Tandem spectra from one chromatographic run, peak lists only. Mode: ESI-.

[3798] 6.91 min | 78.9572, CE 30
78.957: 100 / 63.961: 3

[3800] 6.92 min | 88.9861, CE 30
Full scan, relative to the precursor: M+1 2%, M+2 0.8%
60.991: 100 / 88.986: 59 / 71.012: 4 / 59.012: 4

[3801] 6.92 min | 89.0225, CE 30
89.023: 100 / 60.991: 69 / 71.012: 2

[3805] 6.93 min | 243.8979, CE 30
61.987: 100 / 243.898: 39 / 197.905: 38 / 124.889: 6 / 99.924: 3 / 151.912: 3

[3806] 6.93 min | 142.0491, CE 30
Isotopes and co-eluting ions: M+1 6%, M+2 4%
142.049: 100 / 99.043: 13 / 123.901: 5 / 102.047: 5

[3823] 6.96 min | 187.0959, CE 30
141.866: 100 / 125.095: 91 / 187.096: 72 / 159.877: 57 / 99.924: 31 / 61.987: 18 / 115.919: 16 / 125.871: 15 / 122.892: 14 / 116.927: 11 / 157.861: 10 / 87.923: 8 / 123.945: 8 / 126.099: 7 / 59.012: 6 / 78.957: 5 / 143.924: 5 / 169.085: 5 / 97.064: 5 / 175.940: 4 / 100.931: 4 / 103.918: 3 / 143.882: 3

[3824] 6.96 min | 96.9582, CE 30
78.957: 100 / 96.958: 38

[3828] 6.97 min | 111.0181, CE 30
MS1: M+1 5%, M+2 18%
111.018: 100 / 68.012: 1 / 83.012: 1 / 69.935: 1 / 67.017: 1 / 84.044: 1 / 67.028: 1 / 84.007: 1 / 70.027: 1 / 78.957: 1 / 83.049: 1 / 101.134: 1

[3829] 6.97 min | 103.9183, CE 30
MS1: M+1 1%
103.918: 100 / 75.007: 5 / 72.991: 4 / 87.924: 3 / 59.012: 3 / 74.023: 1

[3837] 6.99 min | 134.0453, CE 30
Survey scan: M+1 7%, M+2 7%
134.045: 100 / 107.034: 19 / 92.023: 15

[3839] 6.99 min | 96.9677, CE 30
78.957: 100 / 96.968: 17

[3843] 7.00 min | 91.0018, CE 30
62.996: 100 / 60.991: 28

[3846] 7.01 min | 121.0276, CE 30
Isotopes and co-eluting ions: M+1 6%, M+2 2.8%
121.028: 100 / 94.028: 15 / 108.020: 1 / 66.033: 1 / 93.033: 1

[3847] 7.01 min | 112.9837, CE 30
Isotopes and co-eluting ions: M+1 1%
68.994: 100 / 69.033: 30 / 85.027: 23 / 71.012: 7 / 68.916: 7

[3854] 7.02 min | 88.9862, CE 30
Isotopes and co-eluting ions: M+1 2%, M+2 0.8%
60.991: 100 / 88.986: 51 / 71.012: 7 / 59.012: 3

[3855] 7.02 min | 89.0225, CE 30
89.023: 100 / 60.991: 49 / 71.012: 5

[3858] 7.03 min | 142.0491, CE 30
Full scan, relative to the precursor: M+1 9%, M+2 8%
142.049: 100 / 99.043: 17 / 71.048: 5 / 71.012: 4

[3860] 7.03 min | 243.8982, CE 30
61.987: 100 / 197.905: 39 / 243.898: 37 / 124.889: 8 / 99.923: 3

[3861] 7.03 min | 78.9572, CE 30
78.957: 100 / 63.961: 1

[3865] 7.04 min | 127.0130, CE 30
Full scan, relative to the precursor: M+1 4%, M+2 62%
127.013: 100 / 82.028: 14 / 83.048: 8 / 84.043: 7 / 83.012: 6 / 86.023: 6 / 85.028: 4

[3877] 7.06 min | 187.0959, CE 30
125.095: 100 / 141.866: 98 / 187.096: 77 / 159.877: 62 / 99.924: 32 / 61.987: 20 / 122.892: 16 / 115.919: 16 / 125.871: 14 / 116.927: 10 / 157.861: 10 / 87.924: 9 / 123.944: 7 / 126.099: 6 / 59.012: 6 / 97.064: 6 / 142.926: 5 / 78.957: 5 / 169.085: 4 / 103.918: 4 / 175.940: 4 / 143.924: 3

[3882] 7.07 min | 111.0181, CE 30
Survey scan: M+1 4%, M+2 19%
111.018: 100 / 68.012: 1 / 67.017: 1 / 69.935: 1 / 67.028: 1 / 78.957: 1 / 83.048: 1 / 70.028: 1 / 69.938: 1

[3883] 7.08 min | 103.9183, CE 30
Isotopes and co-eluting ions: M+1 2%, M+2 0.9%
103.918: 100 / 72.991: 5 / 75.007: 4 / 87.923: 3 / 59.012: 2 / 74.023: 1

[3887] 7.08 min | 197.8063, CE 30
197.806: 100 / 162.837: 82 / 103.918: 76 / 141.911: 55 / 61.987: 32 / 160.840: 30 / 153.898: 28 / 122.892: 24 / 123.900: 21 / 169.906: 13 / 154.903: 9 / 155.106: 6 / 87.923: 6 / 78.957: 5 / 137.095: 3

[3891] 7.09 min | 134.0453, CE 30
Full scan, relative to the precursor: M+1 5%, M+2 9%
134.045: 100 / 107.034: 18 / 92.024: 15 / 65.013: 1

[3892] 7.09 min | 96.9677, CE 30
78.957: 100 / 96.968: 18

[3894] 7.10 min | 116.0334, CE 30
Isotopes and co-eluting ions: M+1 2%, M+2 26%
73.028: 100 / 99.924: 15 / 116.033: 14 / 99.007: 9 / 74.023: 8 / 59.012: 7 / 98.023: 4 / 72.044: 4 / 88.038: 4 / 71.048: 3

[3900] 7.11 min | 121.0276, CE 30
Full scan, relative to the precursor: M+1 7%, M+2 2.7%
121.028: 100 / 94.028: 16 / 108.020: 1 / 93.033: 1 / 66.033: 1

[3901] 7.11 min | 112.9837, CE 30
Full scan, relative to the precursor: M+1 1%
68.994: 100 / 69.033: 28 / 85.028: 26 / 112.983: 5 / 72.007: 4

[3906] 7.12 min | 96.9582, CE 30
78.957: 100 / 96.958: 38

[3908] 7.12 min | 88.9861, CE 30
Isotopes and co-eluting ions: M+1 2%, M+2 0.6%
60.991: 100 / 88.986: 67 / 71.012: 9 / 87.007: 8

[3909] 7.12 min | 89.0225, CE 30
89.023: 100 / 60.991: 55 / 59.012: 2 / 71.012: 2 / 87.007: 2

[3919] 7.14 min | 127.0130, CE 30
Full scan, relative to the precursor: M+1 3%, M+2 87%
127.013: 100 / 82.028: 23 / 84.043: 5 / 86.023: 5 / 100.039: 5 / 99.043: 5 / 83.048: 5 / 85.028: 4 / 99.007: 4

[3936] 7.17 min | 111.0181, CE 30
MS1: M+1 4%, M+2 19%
111.018: 100 / 68.012: 1 / 67.017: 1 / 70.028: 1 / 83.012: 1 / 69.936: 1 / 83.048: 1

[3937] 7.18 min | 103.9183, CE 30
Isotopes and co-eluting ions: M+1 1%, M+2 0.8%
103.918: 100 / 72.991: 5 / 75.007: 4 / 87.923: 3 / 59.012: 2

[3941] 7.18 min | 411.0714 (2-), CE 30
96.968: 100 / 78.957: 67 / 306.075: 27 / 128.033: 22 / 143.044: 20 / 272.088: 16 / 254.076: 9 / 160.006: 9 / 304.061: 8 / 69.619: 8 / 138.978: 7 / 210.087: 5 / 74.023: 4 / 179.045: 4

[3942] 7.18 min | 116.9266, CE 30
73.028: 100 / 116.927: 81 / 99.924: 13 / 99.007: 8 / 59.012: 6 / 74.023: 6 / 72.007: 4 / 71.048: 3 / 74.031: 3

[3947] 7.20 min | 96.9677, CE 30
78.957: 100 / 96.968: 18

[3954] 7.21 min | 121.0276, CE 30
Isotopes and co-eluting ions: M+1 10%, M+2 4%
121.028: 100 / 94.028: 15 / 108.020: 1 / 66.033: 1 / 93.033: 1

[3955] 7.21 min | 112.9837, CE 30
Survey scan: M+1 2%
68.994: 100 / 69.033: 28 / 85.028: 22 / 112.984: 5 / 71.012: 4 / 72.007: 4

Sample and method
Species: Homo sapiens
Genotype: SIRT3 knockdown (shSIRT3)
Time: 72 h pyruvate deprivation
Treatment: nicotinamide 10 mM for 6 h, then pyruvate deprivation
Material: colorectal cancer cells
Method: negative mode, HSS T3 reversed phase
Strain: RKO
Title: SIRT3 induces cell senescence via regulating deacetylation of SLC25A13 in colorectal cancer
